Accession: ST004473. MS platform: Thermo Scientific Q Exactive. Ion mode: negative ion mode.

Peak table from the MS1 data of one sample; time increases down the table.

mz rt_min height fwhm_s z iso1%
400.925 17.10 4.0e5 6 - -
144.975 17.10 3.9e5 3 - -
119.035 17.10 3.0e5 132 - -
392.881 17.10 2.8e5 5 - -
240.947 17.10 2.2e5 8 - -
474.884 17.10 1.9e5 6 - -
346.938 17.10 1.6e5 7 - -
198.965 17.10 1.3e5 7 - -
358.953 17.10 1.2e5 7 - -
158.939 17.10 1.2e5 4 - -
117.929 17.10 1.1e5 6 - -
306.919 17.10 9.0e4 7 - -
164.978 17.10 8.8e4 8 - -
322.893 17.10 8.8e4 5 - -
584.959 17.10 7.9e4 7 - -
444.914 17.10 7.7e4 7 - -
254.961 17.10 7.1e4 10 - -
202.953 17.10 6.9e4 5 - -
404.896 17.10 6.1e4 3 - -
328.907 17.10 6.0e4 3 - -
224.916 17.10 5.6e4 5 - -
253.078 17.10 5.6e4 3 - -
420.972 17.10 5.3e4 2 - -
408.912 17.11 2.8e5 7 - -
490.915 17.11 2.5e5 9 - -
98.975 17.11 2.1e5 6 - -
564.931 17.11 1.7e5 5 - -
452.902 17.11 1.4e5 5 - -
248.960 17.11 1.3e5 10 - -
194.906 17.11 1.2e5 3 - -
416.899 17.11 1.1e5 8 - -
362.930 17.11 1.1e5 6 - -
386.949 17.11 9.6e4 9 - -
299.006 17.11 9.4e4 11 - -
370.918 17.11 9.4e4 3 - -
356.964 17.11 8.9e4 6 - -
498.845 17.11 8.7e4 5 - -
378.962 17.11 8.1e4 6 - -
288.915 17.11 7.3e4 7 - -
362.994 17.11 5.3e4 5 - -
482.928 17.12 2.1e5 8 - -
548.899 17.12 1.9e5 7 - -
428.940 17.12 1.3e5 9 - -
514.876 17.12 8.6e4 6 - -
526.917 17.12 8.0e4 5 - -
506.889 17.12 7.6e4 6 - -
205.064 17.12 5.9e4 7 - -
144.975 17.13 3.3e5 8 - -
334.896 17.13 2.2e5 9 - -
239.997 17.13 2.2e5 15 - -
181.088 17.13 1.8e5 5 - -
247.106 17.13 1.1e5 5 - -
95.010 17.13 6.6e4 6 - -
690.924 17.13 6.2e4 3 - -
380.935 17.14 4.0e5 11 - -
223.128 17.14 3.4e5 5 - -
458.967 17.14 3.2e5 8 - -
98.975 17.14 2.9e5 3 - -
99.038 17.14 2.2e5 5 - -
428.959 17.14 2.0e5 7 - -
630.903 17.14 1.5e5 6 - -
556.887 17.14 1.5e5 7 - -
498.902 17.14 1.3e5 10 - -
82.003 17.14 1.2e5 3 - -
206.950 17.14 1.0e5 2 - -
283.961 17.14 9.1e4 5 - -
232.925 17.14 9.0e4 6 - -
580.848 17.14 8.2e4 7 - -
177.983 17.14 8.2e4 9 - -
101.981 17.15 3.0e5 5 - -
180.931 17.15 2.3e5 7 - -
638.890 17.15 1.9e5 6 - -
500.977 17.15 1.5e5 11 - -
246.857 17.15 1.5e5 5 - -
151.040 17.15 1.3e5 71 - -
354.925 17.15 1.2e5 7 - -
564.874 17.15 1.2e5 8 - -
262.875 17.15 1.2e5 6 - -
402.917 17.15 1.1e5 7 - -
646.934 17.15 1.1e5 5 - -
127.040 17.15 1.1e5 2 - -
534.905 17.15 8.9e4 5 - -
328.793 17.15 8.0e4 4 - -
244.963 17.16 4.1e5 11 - -
248.985 17.16 2.7e5 16 - -
287.977 17.16 2.7e5 11 - -
232.979 17.16 1.9e5 7 - -
540.970 17.16 1.3e5 7 - -
235.954 17.16 8.9e4 3 - -
121.031 17.16 8.9e4 14 - -
509.959 17.16 8.0e4 3 - -
174.955 17.16 7.6e4 4 - -
196.994 17.17 4.3e5 5 - -
462.938 17.17 2.2e5 8 - -
572.918 17.17 2.0e5 7 - -
280.969 17.17 1.3e5 5 - -
544.940 17.17 1.3e5 6 - -
491.953 17.17 1.1e5 3 - -
592.966 17.17 1.1e5 6 - -
84.991 17.17 8.8e4 3 - -
484.919 17.17 8.1e4 6 - -
304.940 17.18 3.3e5 15 - -
376.907 17.18 3.1e5 12 - -
592.947 17.18 2.4e5 10 - -
362.988 17.18 2.2e5 17 - -
346.956 17.18 1.9e5 13 - -
232.965 17.18 1.8e5 10 - -
82.003 17.18 1.4e5 4 - -
616.908 17.18 1.2e5 3 - -
596.879 17.18 1.1e5 4 - -
212.090 17.18 8.5e4 8 - -
524.938 17.19 3.4e5 11 - -
458.910 17.19 3.1e5 8 - -
361.993 17.19 2.8e5 12 - -
173.957 17.19 1.1e5 8 - -
369.972 17.19 1.1e5 10 - -
427.957 17.19 9.6e4 6 - -
744.911 17.20 1.8e5 9 - -
95.025 17.20 1.1e5 67 - -
470.925 17.20 1.0e5 9 - -
388.922 17.20 8.9e4 7 - -
157.012 17.20 8.3e4 6 - -
540.912 17.21 3.6e5 11 - -
322.995 17.21 3.1e5 16 - -
99.038 17.21 3.1e5 10 - -
674.951 17.21 2.9e5 11 - -
778.935 17.21 2.8e5 15 - -
510.943 17.21 2.3e5 10 - -
528.932 17.21 2.1e5 12 - -
263.149 17.21 2.0e5 5 - -
654.921 17.21 2.0e5 10 - -
591.971 17.21 1.9e5 5 - -
600.934 17.21 1.7e5 9 - -
444.990 17.21 1.7e5 6 - -
247.105 17.21 1.6e5 12 - -
756.953 17.21 1.5e5 16 - -
245.997 17.21 1.5e5 6 - -
136.991 17.21 1.3e5 8 - -
507.927 17.21 9.6e4 4 - -
552.928 17.21 9.5e4 5 - -
198.075 17.21 8.7e4 6 - -
518.931 17.22 2.1e5 7 - -
802.897 17.22 1.3e5 6 - -
475.950 17.23 4.5e5 13 - -
568.986 17.23 3.0e5 16 - -
532.954 17.23 2.4e5 5 - -
486.982 17.23 1.8e5 7 - -
736.925 17.23 1.4e5 6 - -
141.034 17.24 4.2e5 6 - -
141.967 17.24 2.8e5 9 - -
180.932 17.24 2.3e5 7 - -
98.975 17.24 2.2e5 6 - -
141.194 17.24 1.9e5 4 - -
151.061 17.24 1.7e5 5 - -
314.969 17.24 1.5e5 9 - -
577.921 17.24 1.4e5 3 - -
451.975 17.24 1.3e5 11 - -
140.910 17.24 1.1e5 11 - -
171.027 17.24 1.1e5 11 - -
141.033 17.25 3.4e5 19 - -
386.786 17.25 2.5e5 4 - -
533.985 17.25 2.4e5 10 - -
720.893 17.25 2.0e5 8 - -
166.994 17.25 1.9e5 17 - -
329.980 17.25 1.9e5 14 - -
344.813 17.25 1.7e5 5 - -
138.988 17.25 1.6e5 10 - -
580.905 17.25 1.6e5 9 - -
525.999 17.25 1.6e5 6 - -
454.945 17.25 1.5e5 5 - -
264.008 17.25 1.4e5 15 - -
246.858 17.25 1.3e5 8 - -
140.986 17.25 1.2e5 10 - -
111.020 17.25 9.9e4 3 - -
410.723 17.25 9.7e4 3 - -
442.964 17.25 3.0e5 12 - -
575.494 17.25 2.9e5 2 - -
673.975 17.25 1.6e5 12 - -
755.977 17.25 1.4e5 7 - -
203.033 17.25 1.1e5 7 - -
468.708 17.25 7.8e4 3 - -
589.931 17.25 5.8e4 3 - -
181.087 17.26 3.1e5 10 - -
688.945 17.26 2.8e5 11 - -
156.998 17.26 2.1e5 7 - -
263.149 17.26 2.1e5 4 - -
120.016 17.27 3.2e5 12 - -
512.958 17.27 3.2e5 11 - -
330.989 17.27 2.9e5 11 - -
412.967 17.27 2.9e5 13 - -
561.975 17.27 2.8e5 10 - -
345.220 17.27 2.4e5 9 - -
495.946 17.27 2.4e5 10 1 51
410.003 17.27 2.2e5 12 - -
552.027 17.27 1.8e5 5 - -
838.956 17.27 1.7e5 8 - -
180.038 17.27 1.7e5 10 - -
464.471 17.27 1.6e5 4 - -
650.989 17.27 1.4e5 12 - -
329.175 17.27 1.2e5 12 - -
